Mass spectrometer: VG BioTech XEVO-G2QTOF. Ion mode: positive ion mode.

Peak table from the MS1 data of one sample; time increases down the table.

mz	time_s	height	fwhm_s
407.289	693	3.8e2	1
101.071	693	4.1e2	1
400.204	693	5.2e2	2
401.195	693	5.0e2	2
646.244	693	4.0e2	1
400.191	693	6.4e2	1
407.304	693	3.4e2	1
338.344	694	3.6e2	2
632.540	694	3.5e2	1
625.444	694	9.2e2	3
259.169	694	4.2e2	7
285.298	694	3.9e2	2
234.962	694	3.4e2	1
102.125	694	3.7e2	0
599.407	694	4.2e2	1
606.294	695	4.2e2	1
101.071	695	4.4e2	1
401.191	695	4.0e2	2
626.454	696	4.2e2	2
400.203	696	8.1e2	1
632.535	696	3.3e2	0
606.288	696	5.1e2	2
88.076	696	3.5e2	1
400.196	696	8.2e2	4
407.299	696	6.6e2	3
625.454	696	3.9e2	1
104.106	697	4.0e2	2
625.447	697	6.2e2	1
167.033	697	4.4e2	2
897.599	697	4.9e2	1
391.282	697	7.7e2	2
941.625	697	4.6e2	1
88.077	697	4.6e2	1
146.980	697	4.1e2	2
361.234	698	7.4e2	1
149.023	698	6.8e2	2
392.284	698	3.5e2	1
167.037	698	4.7e2	1
607.281	698	7.4e2	1
941.642	698	4.5e2	1
